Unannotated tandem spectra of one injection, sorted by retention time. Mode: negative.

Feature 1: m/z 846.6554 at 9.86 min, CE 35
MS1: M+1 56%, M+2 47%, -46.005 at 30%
m/z | intensità
846.6573 | 1.00
467.9071 | 0.23
747.8312 | 0.17
295.1982 | 0.16
208.7833 | 0.16
169.7928 | 0.14
149.9457 | 0.13
104.8875 | 0.10
121.8665 | 0.10
93.0178 | 0.09

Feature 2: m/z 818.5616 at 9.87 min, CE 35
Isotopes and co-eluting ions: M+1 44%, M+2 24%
m/z | intensità
102.9561 | 1.00
365.8340 | 0.25
442.0425 | 0.23
612.2957 | 0.22
480.2956 | 0.22
447.2835 | 0.21
357.2625 | 0.21
607.3788 | 0.21
258.8451 | 0.20
102.9594 | 0.18
243.9147 | 0.18

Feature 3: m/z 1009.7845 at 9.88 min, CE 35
m/z | intensità
619.1547 | 1.00
875.2070 | 1.00
858.8694 | 0.97
719.2603 | 0.95
224.1049 | 0.89
203.8487 | 0.87
829.9306 | 0.86
618.5328 | 0.85
258.7922 | 0.85
270.1329 | 0.85
254.2567 | 0.82
239.8322 | 0.80
141.1548 | 0.74
176.9409 | 0.74
140.0627 | 0.68
150.9898 | 0.67
121.0323 | 0.55
99.8653 | 0.45

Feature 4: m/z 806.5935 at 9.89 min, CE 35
m/z | intensità
628.5200 | 1.00
760.6165 | 0.66
627.5174 | 0.26
158.9742 | 0.25
100.9327 | 0.18
115.9197 | 0.13
610.5097 | 0.04
730.5700 | 0.02
742.6065 | 0.02
609.5075 | 0.01
434.4847 | 0.01
301.9785 | 0.01
466.2508 | 0.01

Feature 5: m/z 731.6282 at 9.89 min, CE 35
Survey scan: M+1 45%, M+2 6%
m/z | intensità
685.4385 | 1.00
553.3415 | 0.73
463.2903 | 0.57
646.6177 | 0.55
595.3882 | 0.46
84.0091 | 0.43
462.2875 | 0.33
552.3369 | 0.18
390.3739 | 0.11
154.0328 | 0.10
298.2719 | 0.10
576.4415 | 0.09
574.1374 | 0.09
487.7696 | 0.09
513.9194 | 0.08
233.9961 | 0.08
102.0282 | 0.08
364.6853 | 0.08
325.9242 | 0.08
514.1377 | 0.07

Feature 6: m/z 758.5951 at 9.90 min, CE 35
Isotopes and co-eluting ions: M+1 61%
m/z | intensità
110.9750 | 1.00
712.4597 | 0.13
309.1501 | 0.13
679.5627 | 0.12
186.2391 | 0.12
735.0917 | 0.11
540.4552 | 0.11
439.3498 | 0.11
475.7791 | 0.11
361.9527 | 0.11
104.8976 | 0.10
153.0218 | 0.10
154.1484 | 0.09
114.8867 | 0.07
90.0756 | 0.05

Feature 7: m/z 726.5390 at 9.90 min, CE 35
m/z | intensità
112.9855 | 1.00
104.9537 | 0.57
484.4552 | 0.45
540.5311 | 0.43
345.1362 | 0.43
307.0511 | 0.41
297.0935 | 0.41
686.3201 | 0.41
645.4559 | 0.40
204.2525 | 0.39
121.0309 | 0.36

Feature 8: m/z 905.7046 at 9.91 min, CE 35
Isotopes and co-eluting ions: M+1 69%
m/z | intensità
822.3775 | 1.00
362.1967 | 0.78
644.7638 | 0.77
903.7302 | 0.75
691.8654 | 0.75
186.1219 | 0.66
176.9044 | 0.63
144.9725 | 0.61
132.8387 | 0.59
136.0433 | 0.57
114.8609 | 0.52
95.8755 | 0.50
136.1437 | 0.50

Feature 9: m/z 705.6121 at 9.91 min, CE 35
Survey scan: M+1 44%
m/z | intensità
84.0091 | 1.00
620.6006 | 0.74
364.3578 | 0.33
261.8647 | 0.22
215.2366 | 0.21
538.6506 | 0.21
177.9853 | 0.21
288.0307 | 0.20
689.7098 | 0.20
207.2545 | 0.19
149.0170 | 0.17
106.9252 | 0.17
339.4089 | 0.17

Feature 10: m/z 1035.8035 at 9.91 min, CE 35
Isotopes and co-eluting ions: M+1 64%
m/z | intensità
909.6489 | 1.00
649.0343 | 0.92
453.1563 | 0.91
400.9474 | 0.80
201.1531 | 0.74
213.8953 | 0.64
188.1325 | 0.64
123.8787 | 0.57
113.8488 | 0.55

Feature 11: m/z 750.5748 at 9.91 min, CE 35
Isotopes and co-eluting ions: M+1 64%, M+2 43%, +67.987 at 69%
m/z | intensità
102.9561 | 1.00
723.5714 | 0.39
403.8035 | 0.33
397.1862 | 0.31
211.8764 | 0.30
662.0927 | 0.29
429.4213 | 0.29
165.1909 | 0.28
113.0351 | 0.25
124.8949 | 0.23
143.9900 | 0.23
112.9881 | 0.20
119.8949 | 0.20
108.1402 | 0.19
99.8922 | 0.15
95.9673 | 0.14

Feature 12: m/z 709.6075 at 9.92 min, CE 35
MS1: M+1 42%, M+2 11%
m/z | intensità
104.9737 | 1.00
246.7625 | 1.00
442.1032 | 0.96
486.2233 | 0.93
263.2198 | 0.91
190.2018 | 0.89
84.8728 | 0.78

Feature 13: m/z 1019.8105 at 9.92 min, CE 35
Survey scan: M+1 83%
m/z | intensità
694.4114 | 1.00
386.9250 | 0.85
250.9420 | 0.82
185.9199 | 0.82
165.8373 | 0.74
164.1136 | 0.69
137.0865 | 0.64
115.9970 | 0.50

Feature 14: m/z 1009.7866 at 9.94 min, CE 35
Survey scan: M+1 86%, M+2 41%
m/z | intensità
926.4643 | 1.00
680.3561 | 0.92
356.7871 | 0.85
638.1578 | 0.82
468.6789 | 0.79
260.1113 | 0.78
173.2126 | 0.65
151.9869 | 0.61
153.0737 | 0.57
143.9530 | 0.56
137.0792 | 0.56
125.0607 | 0.51
105.0215 | 0.49

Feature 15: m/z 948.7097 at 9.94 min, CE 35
m/z | intensità
471.2264 | 1.00
865.0629 | 0.96
397.2997 | 0.96
536.6854 | 0.95
595.4303 | 0.93
307.1903 | 0.92
153.9331 | 0.70
112.9846 | 0.66

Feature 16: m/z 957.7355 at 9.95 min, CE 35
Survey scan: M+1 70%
m/z | intensità
911.6457 | 1.00
821.5831 | 0.29
779.5361 | 0.19
896.1805 | 0.19
839.6003 | 0.18
415.4829 | 0.16
138.9320 | 0.14
143.8729 | 0.13
100.8634 | 0.10

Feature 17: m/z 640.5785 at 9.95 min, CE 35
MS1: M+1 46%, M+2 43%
m/z | intensità
174.9550 | 1.00
229.0689 | 0.50
89.0660 | 0.50
271.3302 | 0.43
192.2473 | 0.41

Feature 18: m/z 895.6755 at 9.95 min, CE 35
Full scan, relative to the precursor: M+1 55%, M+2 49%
m/z | intensità
849.5753 | 1.00
801.3205 | 0.30
552.2361 | 0.28
306.2115 | 0.24
134.9324 | 0.20

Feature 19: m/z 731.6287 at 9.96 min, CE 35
m/z | intensità
685.4391 | 1.00
553.3405 | 0.80
595.3886 | 0.60
463.2910 | 0.55
462.2888 | 0.46
646.6171 | 0.29
552.3384 | 0.25
84.0088 | 0.18
147.9290 | 0.12
249.7984 | 0.10
376.2405 | 0.10
133.1735 | 0.10
179.1634 | 0.10
107.0472 | 0.09
251.3152 | 0.09
358.2285 | 0.09
205.0160 | 0.08
154.8567 | 0.08

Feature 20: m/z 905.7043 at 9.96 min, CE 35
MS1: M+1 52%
m/z | intensità
316.7958 | 1.00
839.8632 | 1.00
285.7388 | 0.86
105.0035 | 0.72

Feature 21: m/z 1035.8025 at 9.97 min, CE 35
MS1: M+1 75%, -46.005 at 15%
m/z | intensità
232.0045 | 1.00
400.9796 | 1.00
741.8594 | 0.97
617.4023 | 0.96
698.5485 | 0.90
394.4175 | 0.84
371.0373 | 0.81
150.8052 | 0.80
127.9654 | 0.61

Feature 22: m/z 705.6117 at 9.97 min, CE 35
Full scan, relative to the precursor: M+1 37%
m/z | intensità
620.6008 | 1.00
470.2952 | 0.85
396.8722 | 0.82
297.0705 | 0.79
264.7394 | 0.77
690.7141 | 0.71
327.8035 | 0.70
287.9746 | 0.67
401.4702 | 0.65
225.2397 | 0.63
218.0480 | 0.61

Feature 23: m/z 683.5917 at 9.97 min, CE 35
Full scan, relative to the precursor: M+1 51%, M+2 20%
m/z | intensità
505.3183 | 1.00
637.4150 | 0.44
683.5908 | 0.12
279.1718 | 0.03
594.0004 | 0.03
316.0870 | 0.03
548.3956 | 0.03
423.4310 | 0.03
287.3534 | 0.03
337.9321 | 0.03
121.9143 | 0.03
102.0259 | 0.02

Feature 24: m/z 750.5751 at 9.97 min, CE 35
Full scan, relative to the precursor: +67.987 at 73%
m/z | intensità
102.9561 | 1.00
254.1572 | 0.86
388.0389 | 0.75
143.0667 | 0.53
107.9171 | 0.46

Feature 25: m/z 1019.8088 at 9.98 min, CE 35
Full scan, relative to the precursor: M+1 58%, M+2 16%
m/z | intensità
509.8241 | 1.00
745.0887 | 0.95
343.8486 | 0.82
371.2458 | 0.82
314.9932 | 0.79
153.9391 | 0.77
509.8645 | 0.77
315.1305 | 0.77
105.0780 | 0.58
105.8783 | 0.50

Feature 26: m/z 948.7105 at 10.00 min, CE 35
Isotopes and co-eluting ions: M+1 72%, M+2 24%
m/z | intensità
298.2296 | 1.00
801.3220 | 0.99
510.4134 | 0.96
359.0025 | 0.95
324.0777 | 0.94
134.0841 | 0.67

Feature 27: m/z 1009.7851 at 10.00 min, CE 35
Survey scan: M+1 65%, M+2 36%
m/z | intensità
606.4720 | 1.00
313.0505 | 0.79
296.8602 | 0.71
249.9503 | 0.71
215.7926 | 0.67
195.0362 | 0.66
153.1350 | 0.66
138.9083 | 0.60
111.9855 | 0.55
102.0558 | 0.45

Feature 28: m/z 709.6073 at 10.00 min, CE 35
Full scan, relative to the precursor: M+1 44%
m/z | intensità
112.9857 | 1.00
163.1142 | 0.75
212.9462 | 0.72
98.0362 | 0.72
406.0180 | 0.68
103.0929 | 0.65

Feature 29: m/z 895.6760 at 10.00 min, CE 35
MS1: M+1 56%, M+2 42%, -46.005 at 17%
m/z | intensità
849.5753 | 1.00
599.2339 | 0.35
490.2528 | 0.34
391.9688 | 0.31
232.2075 | 0.28
367.2929 | 0.28
359.9095 | 0.27
301.0030 | 0.26
148.1108 | 0.24
105.0721 | 0.22
94.1129 | 0.15

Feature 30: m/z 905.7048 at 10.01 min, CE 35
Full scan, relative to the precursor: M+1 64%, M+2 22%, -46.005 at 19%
m/z | intensità
769.6337 | 1.00
369.1906 | 0.63
235.8302 | 0.62
285.1288 | 0.55
105.0055 | 0.54
197.9006 | 0.53
192.9374 | 0.51
183.0637 | 0.49
144.1440 | 0.43
116.9412 | 0.43
145.9212 | 0.42
95.0583 | 0.32
107.8466 | 0.29

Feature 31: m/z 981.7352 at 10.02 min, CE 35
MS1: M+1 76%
m/z | intensità
935.6689 | 1.00
446.5011 | 0.29
789.4441 | 0.27
956.7473 | 0.24
353.3754 | 0.20
362.6784 | 0.20
150.8753 | 0.18
156.8593 | 0.17
151.0956 | 0.17
101.8559 | 0.14
104.9676 | 0.13

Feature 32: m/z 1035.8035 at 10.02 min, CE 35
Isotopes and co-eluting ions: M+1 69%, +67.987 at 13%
m/z | intensità
890.9578 | 1.00
978.7579 | 0.93
294.8522 | 0.90
503.7441 | 0.86
123.8770 | 0.74
161.9102 | 0.72
118.9202 | 0.68
151.0505 | 0.67

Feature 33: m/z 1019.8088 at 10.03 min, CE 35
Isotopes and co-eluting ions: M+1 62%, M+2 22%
m/z | intensità
627.2264 | 1.00
814.2009 | 0.77
172.8128 | 0.75
144.1066 | 0.61
149.1402 | 0.58
112.8797 | 0.58
105.0143 | 0.49
102.9827 | 0.41

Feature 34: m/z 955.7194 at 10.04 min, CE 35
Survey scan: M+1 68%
m/z | intensità
909.6454 | 1.00
777.5411 | 0.40
819.5810 | 0.32
471.4050 | 0.06
670.4443 | 0.06
319.7790 | 0.06
406.1882 | 0.06
270.9880 | 0.05
375.7823 | 0.05
260.8071 | 0.05
489.1364 | 0.05
168.1417 | 0.05
272.1136 | 0.05
130.1106 | 0.04
128.8999 | 0.03

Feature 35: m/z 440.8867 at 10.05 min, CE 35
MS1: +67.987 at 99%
m/z | intensità
174.9552 | 1.00
304.9125 | 0.94
146.9603 | 0.38
364.1844 | 0.07
297.6888 | 0.06
391.1327 | 0.06

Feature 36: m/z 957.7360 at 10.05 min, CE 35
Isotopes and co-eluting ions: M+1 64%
m/z | intensità
911.6440 | 1.00
281.2466 | 0.55
279.2316 | 0.54
293.2098 | 0.39
821.5924 | 0.34
828.2360 | 0.28
179.1932 | 0.26
604.5748 | 0.26
220.7906 | 0.26
598.1315 | 0.24
232.2834 | 0.23
155.9497 | 0.23
153.9288 | 0.20
104.9850 | 0.18

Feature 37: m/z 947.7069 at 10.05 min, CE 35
m/z | intensità
582.7065 | 1.00
585.1143 | 0.91
389.6972 | 0.91
251.9282 | 0.90
184.1619 | 0.77
132.9404 | 0.75
121.0571 | 0.61
114.0071 | 0.61
103.1304 | 0.50

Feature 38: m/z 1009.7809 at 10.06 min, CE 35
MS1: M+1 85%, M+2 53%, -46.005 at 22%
m/z | intensità
305.3516 | 1.00
573.0591 | 0.99
601.5475 | 0.94
394.4528 | 0.94
403.7939 | 0.94
260.0916 | 0.85
342.1569 | 0.82
206.7989 | 0.71
143.8794 | 0.63

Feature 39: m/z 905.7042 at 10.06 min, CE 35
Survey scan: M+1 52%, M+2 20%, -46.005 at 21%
m/z | intensità
727.5901 | 1.00
757.3517 | 0.86
871.9388 | 0.77
196.0352 | 0.76
408.2015 | 0.74
457.5008 | 0.74
358.4211 | 0.73
743.0753 | 0.72
289.1321 | 0.72
149.9573 | 0.70
155.9707 | 0.68
572.5226 | 0.67
191.9453 | 0.66
195.8611 | 0.63
189.1662 | 0.59
104.0509 | 0.40
101.0203 | 0.39

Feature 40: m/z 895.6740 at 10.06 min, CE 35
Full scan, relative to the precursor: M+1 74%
m/z | intensità
849.5745 | 1.00
503.9192 | 0.19
616.2691 | 0.19
323.8682 | 0.17
306.3781 | 0.16
471.6987 | 0.16
387.7816 | 0.16
511.0292 | 0.16
438.3629 | 0.16
166.8449 | 0.15
213.0329 | 0.15
178.0751 | 0.15
131.1453 | 0.11

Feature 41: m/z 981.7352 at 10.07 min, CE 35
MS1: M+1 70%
m/z | intensità
935.6697 | 1.00
737.5093 | 0.25
371.0396 | 0.21
307.2056 | 0.20
304.8047 | 0.20
380.9520 | 0.19
356.2969 | 0.18
184.1967 | 0.18
317.0925 | 0.16
158.9109 | 0.15

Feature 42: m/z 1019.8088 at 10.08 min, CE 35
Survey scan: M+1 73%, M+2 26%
m/z | intensità
537.1845 | 1.00
641.1343 | 1.00
756.7235 | 0.97
329.2624 | 0.91
441.3802 | 0.88
247.7998 | 0.81
219.0241 | 0.80
140.1535 | 0.68
104.9412 | 0.63
99.1030 | 0.42

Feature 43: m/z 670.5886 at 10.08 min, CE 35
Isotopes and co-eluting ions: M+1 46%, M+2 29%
m/z | intensità
624.6208 | 1.00
670.5925 | 0.81
390.9553 | 0.73
292.2622 | 0.64
321.9408 | 0.62
644.5258 | 0.61
271.7506 | 0.60
415.2838 | 0.59
510.3217 | 0.58
90.0188 | 0.57

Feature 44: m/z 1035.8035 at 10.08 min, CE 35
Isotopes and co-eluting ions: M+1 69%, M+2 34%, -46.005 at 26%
m/z | intensità
562.8159 | 1.00
597.6314 | 0.96
281.9888 | 0.90
690.4801 | 0.88
635.4072 | 0.85
155.2035 | 0.82
203.7596 | 0.79

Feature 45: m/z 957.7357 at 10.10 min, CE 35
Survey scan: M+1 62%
m/z | intensità
911.6466 | 1.00
821.5799 | 0.62
281.2465 | 0.58
279.2311 | 0.39
225.9646 | 0.29
507.7027 | 0.29
506.0053 | 0.28
648.3900 | 0.27
236.9348 | 0.27
824.2946 | 0.26
252.1008 | 0.25
619.2516 | 0.25
134.0800 | 0.24
256.8583 | 0.23
169.9584 | 0.22
194.1835 | 0.22
154.9843 | 0.18
107.1352 | 0.14

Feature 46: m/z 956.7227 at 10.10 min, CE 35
m/z | intensità
910.6451 | 1.00
778.5438 | 0.32
820.5833 | 0.30
513.3765 | 0.10
373.6907 | 0.10
373.7881 | 0.10
155.9699 | 0.09
223.7825 | 0.08
212.2072 | 0.08
161.0237 | 0.07
130.0022 | 0.07
108.0277 | 0.06
122.8813 | 0.06
101.1012 | 0.06
99.8712 | 0.05

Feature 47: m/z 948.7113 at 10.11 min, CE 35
m/z | intensità
508.1212 | 1.00
175.1827 | 0.83
403.3984 | 0.81
120.1252 | 0.69
153.1761 | 0.59
104.9737 | 0.47

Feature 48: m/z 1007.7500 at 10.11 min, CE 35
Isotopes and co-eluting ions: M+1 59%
m/z | intensità
967.6310 | 1.00
952.9086 | 1.00
477.6619 | 0.88
328.7235 | 0.85
485.6525 | 0.81
443.8947 | 0.80
285.9730 | 0.76
314.9832 | 0.76
438.0521 | 0.76
188.7893 | 0.75
364.7972 | 0.74
360.0487 | 0.72
135.0698 | 0.62
150.1486 | 0.56
126.8957 | 0.55
130.1743 | 0.52
100.9268 | 0.45

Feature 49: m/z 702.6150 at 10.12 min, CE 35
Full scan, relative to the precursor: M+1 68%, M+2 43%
m/z | intensità
702.6175 | 1.00
338.8651 | 0.83
457.4423 | 0.80
447.3479 | 0.78
139.1388 | 0.77
134.8750 | 0.77
238.7545 | 0.73
222.1556 | 0.72
265.1356 | 0.71

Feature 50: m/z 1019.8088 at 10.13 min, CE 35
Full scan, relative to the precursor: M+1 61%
m/z | intensità
953.9369 | 1.00
426.2573 | 0.93
418.3734 | 0.91
249.0631 | 0.90
386.1867 | 0.89
469.1900 | 0.87
345.1023 | 0.84
433.9082 | 0.81
210.0589 | 0.79
584.9543 | 0.78
114.0446 | 0.64
144.9289 | 0.62
147.8324 | 0.62
151.8840 | 0.62
105.0265 | 0.54
107.8527 | 0.48

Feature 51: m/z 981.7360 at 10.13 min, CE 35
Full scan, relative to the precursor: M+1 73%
m/z | intensità
935.6724 | 1.00
417.6608 | 0.38
292.1177 | 0.35
356.2629 | 0.32
587.0188 | 0.32
537.9547 | 0.31
876.7094 | 0.30
247.8894 | 0.28
189.0267 | 0.24

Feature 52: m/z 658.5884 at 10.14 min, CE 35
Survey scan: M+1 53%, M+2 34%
m/z | intensità
480.2952 | 1.00
612.3917 | 0.64
375.2374 | 0.26
462.2844 | 0.10
575.4016 | 0.03
494.6017 | 0.03
113.9179 | 0.03

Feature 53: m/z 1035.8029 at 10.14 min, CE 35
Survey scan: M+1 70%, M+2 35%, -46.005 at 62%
m/z | intensità
282.8152 | 1.00
536.2995 | 0.98
182.1338 | 0.87
322.9750 | 0.86
285.8923 | 0.82
136.9233 | 0.69
118.0157 | 0.64
122.8723 | 0.64
121.1361 | 0.57
127.0184 | 0.57
117.1048 | 0.56

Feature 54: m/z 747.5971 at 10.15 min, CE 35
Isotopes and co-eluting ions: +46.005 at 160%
m/z | intensità
112.9850 | 1.00
563.3957 | 0.80
702.3620 | 0.67
673.5181 | 0.66
168.9859 | 0.65
299.8562 | 0.63
207.1157 | 0.61
158.9181 | 0.59
164.9060 | 0.56
146.1572 | 0.52

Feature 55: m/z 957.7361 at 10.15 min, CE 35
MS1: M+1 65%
m/z | intensità
911.6472 | 1.00
779.5460 | 0.34
335.6620 | 0.19
532.7361 | 0.18
939.9567 | 0.18
474.3724 | 0.17
645.5969 | 0.16
284.0170 | 0.15
97.0263 | 0.09

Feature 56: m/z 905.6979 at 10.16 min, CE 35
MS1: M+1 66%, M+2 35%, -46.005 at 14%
m/z | intensità
606.9837 | 1.00
363.0983 | 0.93
614.3574 | 0.90
543.7160 | 0.89
725.2180 | 0.86
666.5078 | 0.83
571.9213 | 0.82
727.5961 | 0.81
403.2432 | 0.78
400.0144 | 0.74
340.8896 | 0.73
197.1293 | 0.73
250.1520 | 0.69
122.9486 | 0.61
125.0263 | 0.51
105.0318 | 0.49
121.0109 | 0.49
112.8734 | 0.47
94.0115 | 0.45
94.9634 | 0.42

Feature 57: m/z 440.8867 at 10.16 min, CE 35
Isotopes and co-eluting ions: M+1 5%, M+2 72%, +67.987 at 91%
m/z | intensità
174.9552 | 1.00
304.9125 | 0.91
146.9604 | 0.41
422.5135 | 0.07
346.0710 | 0.07
167.8266 | 0.07
406.2283 | 0.07
196.2326 | 0.06
396.4191 | 0.06
171.1337 | 0.06
243.8478 | 0.06
80.9739 | 0.06

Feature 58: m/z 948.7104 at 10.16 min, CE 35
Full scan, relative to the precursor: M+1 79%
m/z | intensità
918.9628 | 1.00
183.1888 | 0.90
217.9505 | 0.78
203.8160 | 0.76
210.7891 | 0.76
152.8083 | 0.73
224.8607 | 0.70
105.0274 | 0.70
177.8406 | 0.65
135.0562 | 0.59
108.0957 | 0.53

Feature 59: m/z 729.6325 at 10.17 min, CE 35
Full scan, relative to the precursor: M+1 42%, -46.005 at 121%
m/z | intensità
695.2726 | 1.00
391.4673 | 0.85
386.0442 | 0.83
166.8785 | 0.82
412.6882 | 0.79
331.9001 | 0.78
170.9305 | 0.78
133.1048 | 0.72
244.9365 | 0.72

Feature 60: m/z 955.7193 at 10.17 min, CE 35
m/z | intensità
909.6466 | 1.00
777.5408 | 0.38
819.5818 | 0.25
802.5668 | 0.10
546.8893 | 0.08
616.2236 | 0.08
912.9444 | 0.08
529.1343 | 0.07
433.6694 | 0.07
512.5012 | 0.06
192.1841 | 0.05
144.0945 | 0.05
115.1401 | 0.05
142.9106 | 0.05

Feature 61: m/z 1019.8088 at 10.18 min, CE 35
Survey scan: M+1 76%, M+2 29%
m/z | intensità
975.3479 | 1.00
517.7527 | 0.92
376.6779 | 0.89
288.2613 | 0.79
454.8182 | 0.77
180.2266 | 0.76
326.9790 | 0.72
486.8282 | 0.71
123.1489 | 0.68
113.9952 | 0.65
111.9728 | 0.50
99.9442 | 0.45

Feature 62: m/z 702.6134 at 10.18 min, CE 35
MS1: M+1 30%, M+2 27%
m/z | intensità
702.6144 | 1.00
651.9861 | 0.54
199.2258 | 0.50
384.7054 | 0.50
415.2347 | 0.50
337.9320 | 0.48
384.9840 | 0.46
180.0936 | 0.44
446.7759 | 0.44

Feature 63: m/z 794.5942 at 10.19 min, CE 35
m/z | intensità
158.9745 | 1.00
100.9329 | 0.79
115.9200 | 0.34
325.3064 | 0.11
151.8754 | 0.10
115.9355 | 0.09
159.9484 | 0.09
157.1480 | 0.08
157.8256 | 0.08
102.0120 | 0.07
104.0145 | 0.06

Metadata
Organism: Homo sapiens
Acquired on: Obitrap ID-X Tribrid
Material: tibial bone
Time: 2-10 days (fresh, pre-placement)
Method: HILIC, negative ESI, metabolomics
Clinical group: deceased body donor
Decomposition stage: Fresh
Dataset: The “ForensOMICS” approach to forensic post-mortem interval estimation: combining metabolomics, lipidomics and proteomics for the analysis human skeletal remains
